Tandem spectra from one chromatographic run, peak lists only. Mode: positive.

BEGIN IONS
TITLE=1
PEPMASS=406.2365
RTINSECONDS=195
89.0595 71
90.0644 8
102.0657 5
103.0423 5
124.0811 7
133.0856 100
155.0987 13
168.0989 6
175.0916 6
177.1119 64
178.1156 7
193.0505 32
194.0530 13
195.1229 7
199.1251 10
221.1362 15
237.0782 9
243.1503 12
265.1682 9
309.1893 7
353.2097 5
387.1630 11
388.1659 9
399.7498 6
END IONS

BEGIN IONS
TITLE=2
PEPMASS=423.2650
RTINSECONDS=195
89.0599 72
131.0693 10
133.0860 87
166.0886 8
177.1118 74
195.1184 10
199.1230 12
210.1165 12
221.1420 35
222.1458 9
232.1257 13
243.1532 15
253.1269 6
265.1698 10
287.1767 9
295.6933 7
309.1862 7
311.2008 6
353.2198 11
397.2437 8
406.2479 100
406.7499 36
414.6624 6
414.7612 67
415.2615 37
415.7527 10
417.2394 49
417.7328 12
END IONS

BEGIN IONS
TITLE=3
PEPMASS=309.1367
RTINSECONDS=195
126.0537 15
131.0465 12
133.0868 11
151.0944 10
171.1108 7
184.1729 14
206.1476 10
207.1234 11
207.1563 10
235.1326 7
235.1726 11
249.0844 10
251.0799 10
251.2129 25
252.1308 15
252.2035 11
254.1359 11
262.1401 16
273.1227 16
275.0797 12
287.1409 13
291.1329 100
291.8850 7
292.1434 23
292.1718 8
292.2321 9
END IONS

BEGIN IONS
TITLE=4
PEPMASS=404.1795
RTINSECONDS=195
80.0537 6
89.0593 58
102.0689 6
103.0367 5
133.0856 79
134.0938 4
150.0214 5
168.1063 10
177.1136 67
193.0488 100
194.0541 21
195.1197 5
199.1269 4
221.1393 9
223.1568 6
237.0780 17
239.1539 4
240.1610 4
243.1494 9
265.1628 10
387.1614 31
388.1716 4
402.2366 4
END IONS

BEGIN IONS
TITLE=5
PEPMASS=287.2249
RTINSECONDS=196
184.1691 100
185.1727 14
END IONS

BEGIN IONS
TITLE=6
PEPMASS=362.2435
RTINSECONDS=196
109.1007 4
233.1899 12
243.1615 9
251.2007 23
269.2132 4
308.2205 18
309.2260 5
326.2318 100
327.2360 17
344.2415 15
END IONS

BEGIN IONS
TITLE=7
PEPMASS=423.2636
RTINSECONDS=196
89.0604 39
95.0469 10
103.0397 43
112.0870 11
117.0979 10
124.0806 25
133.0876 100
134.0686 13
147.0623 11
147.1016 10
166.0893 16
172.0585 12
177.1122 54
178.1193 18
181.0634 10
188.1063 10
197.1035 12
199.1200 15
217.1006 11
221.1398 11
223.1548 11
265.1671 11
309.2141 15
309.6926 14
310.1931 10
353.2412 11
362.2165 10
373.2140 15
381.2939 11
406.2542 22
406.7462 35
414.7597 31
415.2523 11
415.7631 11
417.2332 23
421.2276 12
END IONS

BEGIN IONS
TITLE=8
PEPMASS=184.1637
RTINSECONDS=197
99.9742 16
120.0798 16
123.1195 22
125.0516 18
127.1141 13
141.9605 100
142.1433 4
143.0902 6
143.9596 14
160.9673 9
163.1135 15
END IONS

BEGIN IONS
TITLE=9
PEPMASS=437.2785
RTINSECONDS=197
87.0426 24
103.0430 32
133.0855 37
153.0906 31
160.0934 21
166.0842 23
175.1002 30
177.1128 37
183.0566 33
199.1105 23
217.1299 17
225.1512 19
233.1652 19
283.1721 20
306.1886 19
318.2000 17
321.1442 29
376.2245 23
390.2278 26
398.2454 21
413.7932 29
417.2360 23
421.2470 17
428.2623 24
429.2888 27
435.1812 31
435.2186 95
435.2824 26
435.7267 100
END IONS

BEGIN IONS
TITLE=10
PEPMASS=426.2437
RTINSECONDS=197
88.9033 19
89.0624 55
103.0380 21
103.0792 20
105.0823 22
133.0860 100
164.1050 23
166.0861 17
175.0939 24
177.1088 52
194.0940 25
199.0929 22
199.1253 21
207.0893 18
211.1180 17
221.1359 28
226.1255 17
243.1183 23
249.1556 22
254.1412 20
265.1665 17
279.1451 20
283.1715 20
305.1617 21
333.1523 17
347.1131 19
347.1648 17
353.2074 18
363.2062 25
370.2583 18
373.2090 19
381.2456 21
384.2723 17
407.2209 29
417.2341 42
418.2389 21
END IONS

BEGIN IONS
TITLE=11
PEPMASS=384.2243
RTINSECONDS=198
87.0429 62
105.0770 100
115.0789 70
133.0931 71
161.1198 45
166.0963 57
168.1021 57
169.0566 59
177.1123 69
195.1150 59
199.1202 42
219.1575 65
234.1600 54
251.2010 46
253.1584 62
258.1015 56
271.0704 77
291.1548 83
304.1822 42
307.1904 57
309.1961 61
331.0946 41
331.2127 74
339.1933 57
341.1726 50
346.1306 55
347.1735 87
349.1982 95
365.1615 34
366.2207 61
367.2095 38
372.0623 58
377.2141 59
382.2085 95
382.2414 54
382.3231 80
END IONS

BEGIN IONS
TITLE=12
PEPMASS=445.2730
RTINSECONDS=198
89.0592 45
124.0813 9
131.0699 6
133.0860 100
134.0911 12
155.1007 12
161.1167 6
166.0894 7
177.1132 55
178.1159 8
191.1318 6
199.1252 10
210.1169 8
221.1392 19
232.1303 12
243.1476 7
252.1666 7
265.1641 13
309.1860 8
351.2021 6
353.2132 9
397.2496 7
427.2966 14
428.2658 47
428.7664 37
429.2717 7
436.7728 41
437.2789 33
437.7796 12
439.2509 34
439.7500 16
443.2339 5
END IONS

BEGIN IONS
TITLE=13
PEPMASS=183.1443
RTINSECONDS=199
93.0361 5
113.9624 6
141.9631 10
143.0845 4
156.1391 100
157.1393 10
159.9668 6
END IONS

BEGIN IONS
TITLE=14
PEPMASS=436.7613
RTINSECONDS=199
80.0527 6
89.0588 80
103.0411 13
107.0731 6
123.0832 6
130.0913 7
131.0726 7
133.0865 100
134.0892 23
168.1066 6
177.1138 62
188.1028 12
199.1295 11
200.1384 8
221.1411 9
223.1259 7
239.1129 7
239.1473 10
243.1518 15
247.0656 8
265.1385 7
265.1652 26
266.1648 8
309.1871 12
310.1972 7
326.2362 6
330.2524 6
346.7015 6
351.2114 7
353.2211 8
386.2402 7
392.2424 6
411.2183 6
428.2666 37
429.2594 7
435.2219 14
END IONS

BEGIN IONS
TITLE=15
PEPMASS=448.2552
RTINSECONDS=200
89.0601 9
103.0395 5
133.0872 30
177.1143 14
193.0499 100
194.0490 11
199.1254 6
221.1475 7
237.0779 48
238.0780 7
431.1916 42
432.1876 10
437.2946 4
439.2541 11
END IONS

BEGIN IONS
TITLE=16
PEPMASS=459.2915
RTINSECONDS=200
89.0593 41
99.0459 10
103.0409 18
107.0704 13
130.0868 10
132.0699 9
133.0834 47
159.0756 9
177.1104 18
212.1287 9
221.1375 15
237.0869 12
243.1514 13
245.1909 9
249.1736 9
251.1409 10
287.1461 10
289.1796 10
292.1113 9
305.1201 10
310.1941 9
314.1393 9
327.2026 11
349.2574 10
353.2178 9
400.9892 9
441.2273 12
441.3039 11
443.2759 12
450.2705 14
450.7937 18
457.1765 10
457.2307 100
457.7386 38
457.7847 13
END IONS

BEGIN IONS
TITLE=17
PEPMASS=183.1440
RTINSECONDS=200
141.9598 9
156.1385 100
157.1436 17
159.9710 6
161.0984 8
END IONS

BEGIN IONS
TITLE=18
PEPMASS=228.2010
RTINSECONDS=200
157.0851 18
165.0889 25
169.1611 21
183.1501 100
184.1481 22
186.0902 18
209.1522 26
END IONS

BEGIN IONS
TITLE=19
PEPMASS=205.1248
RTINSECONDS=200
152.1039 53
157.0185 47
170.1226 36
179.1270 100
188.1290 99
END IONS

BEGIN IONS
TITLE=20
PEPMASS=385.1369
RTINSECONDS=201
90.0645 59
99.0424 68
131.0710 77
133.0948 100
154.0722 58
166.1282 65
171.0877 69
177.0894 60
177.1120 47
217.0584 43
219.1003 36
224.0969 49
225.1511 42
241.1813 43
251.1119 76
257.0996 51
275.1729 52
279.0218 50
290.2198 56
302.1708 42
309.1896 44
312.1910 66
322.1759 37
326.7285 66
349.1996 71
351.2370 46
352.1864 32
364.2504 63
365.2038 56
365.2651 42
366.2525 54
367.2407 44
368.2128 69
380.2797 47
382.2196 68
383.2299 79
END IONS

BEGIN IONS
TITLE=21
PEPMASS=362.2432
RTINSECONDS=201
113.1021 7
122.1040 7
133.1030 6
159.1127 7
168.1535 8
175.1512 9
180.0802 5
194.1304 8
213.1542 5
225.1254 5
230.0884 9
233.1960 11
235.1302 8
251.2027 28
254.2507 6
255.0092 5
261.1421 5
264.2022 6
268.2148 8
284.2001 6
288.1611 5
296.2004 6
299.1285 6
308.2254 37
325.2127 6
326.2320 100
327.2362 14
327.2751 7
341.2430 7
343.1689 7
344.2426 26
345.2047 5
347.1871 6
358.0326 5
360.2040 5
362.2406 6
END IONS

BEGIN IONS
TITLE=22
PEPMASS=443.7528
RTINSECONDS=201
88.0491 25
89.0636 21
101.0599 25
103.0371 18
131.0108 19
131.0693 17
133.0820 56
134.0899 40
143.1065 18
147.1004 32
161.1191 26
176.1199 25
177.1110 24
191.1212 23
195.1160 23
230.1581 28
240.1593 16
256.2290 22
267.1868 18
279.1261 16
313.2151 21
318.1642 21
331.1805 29
387.1242 26
388.2216 23
397.2554 17
398.2780 16
403.2272 19
423.1218 18
427.2900 100
428.2605 28
428.2928 21
437.3576 16
441.2388 24
441.2797 17
442.2032 17
END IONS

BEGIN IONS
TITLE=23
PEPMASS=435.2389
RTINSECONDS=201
87.0389 23
89.0574 43
90.0650 36
91.0638 23
103.0394 70
103.0756 43
133.0838 100
147.0297 19
147.0702 30
148.1103 32
153.1286 26
175.0458 23
177.1100 84
199.0950 27
199.1264 31
200.0311 22
228.1212 80
244.1563 26
247.1278 20
269.1458 21
287.0824 27
291.7040 35
297.1550 28
300.2894 20
313.0727 23
344.2043 27
366.2352 27
374.2850 26
383.2410 37
389.2434 32
392.1338 22
399.2530 30
419.2629 24
425.7206 25
433.2195 19
435.2412 34
END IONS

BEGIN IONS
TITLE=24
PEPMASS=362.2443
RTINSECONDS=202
76.0384 4
99.0429 4
107.0855 6
109.1024 7
135.1160 15
139.1103 6
161.1290 6
167.1436 5
175.1461 5
188.0708 5
196.1362 4
229.1251 4
231.1021 5
233.1892 13
242.1461 6
243.1514 5
251.2006 28
252.2051 11
254.1707 5
255.1775 7
263.1014 4
263.2123 5
271.0571 4
280.2289 6
308.2207 28
325.2151 13
326.2332 100
327.2379 25
344.2467 21
345.2464 7
END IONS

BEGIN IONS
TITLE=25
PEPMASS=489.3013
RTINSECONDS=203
89.0591 55
102.0675 6
133.0860 100
134.0895 8
147.1042 5
166.0915 4
175.0972 5
177.1114 42
188.1035 8
199.1246 10
210.1138 7
221.1383 22
232.1308 9
243.1543 12
252.1673 5
254.1456 6
265.1648 10
295.6914 6
298.1640 8
327.2021 5
353.2151 6
397.2479 5
461.7695 4
471.3163 18
472.2864 29
472.7939 19
480.8006 68
481.3051 26
481.8078 20
483.2782 29
483.7793 18
END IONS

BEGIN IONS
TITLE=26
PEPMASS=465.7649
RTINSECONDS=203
103.0396 100
103.0740 24
104.0412 22
133.0857 47
147.0657 40
147.1151 36
175.0977 35
177.1060 31
180.1119 29
191.0955 27
229.0747 25
235.1132 26
237.0571 20
254.1377 35
263.1336 23
265.1481 23
279.1275 20
279.1612 23
303.1192 23
309.1421 23
323.1672 21
339.0510 22
339.1814 19
342.2017 26
353.2014 28
367.1507 28
401.2023 20
411.2289 25
428.2661 23
434.7402 23
447.1311 33
449.2188 23
457.2730 29
463.2450 95
464.1868 22
464.2495 22
END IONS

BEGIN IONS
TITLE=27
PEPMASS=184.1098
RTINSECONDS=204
96.0875 30
100.9298 19
113.0970 25
141.9605 15
142.9668 46
143.0765 26
143.1767 5
156.1344 97
157.1480 32
159.9700 26
161.0989 100
162.0973 20
179.1153 28
END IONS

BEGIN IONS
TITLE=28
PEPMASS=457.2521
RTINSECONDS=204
87.0471 31
103.0367 49
103.0737 27
117.0944 26
127.0405 25
133.0852 29
146.0915 31
153.0901 25
177.1171 100
199.1035 25
202.1480 27
219.1214 20
221.1367 25
227.0101 23
227.0618 24
227.1042 23
229.0875 27
233.1422 23
234.1438 29
255.0936 31
263.1878 20
293.1969 33
307.1755 21
323.0270 33
354.1727 24
357.7927 23
371.1852 20
378.2277 23
393.1843 47
420.1812 20
432.6887 23
439.2679 30
440.2617 22
441.2685 79
449.7391 19
455.2185 32
END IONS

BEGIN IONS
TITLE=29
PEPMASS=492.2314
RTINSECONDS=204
89.0584 35
131.0712 7
133.0847 49
161.1173 5
166.0917 11
177.1123 29
193.0500 100
194.0556 10
221.1374 12
237.0762 60
238.0797 9
254.1463 4
265.1686 7
309.1921 5
325.1268 5
397.2384 5
457.2052 6
472.2896 6
472.3257 6
472.7987 5
473.2886 5
475.2188 96
476.2227 27
477.2224 5
480.7984 9
481.2976 11
483.2843 21
483.7748 11
484.2839 5
489.2512 4
END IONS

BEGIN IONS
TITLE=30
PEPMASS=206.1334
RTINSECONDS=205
99.0419 24
103.0671 30
114.0574 24
119.0821 32
127.0977 30
161.0325 30
170.1207 26
179.0367 20
188.1245 100
END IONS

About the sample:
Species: Homo sapiens
Acquired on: maXis
Preparation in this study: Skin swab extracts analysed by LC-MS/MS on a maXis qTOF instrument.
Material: skin swab extract
Project: skin swabs
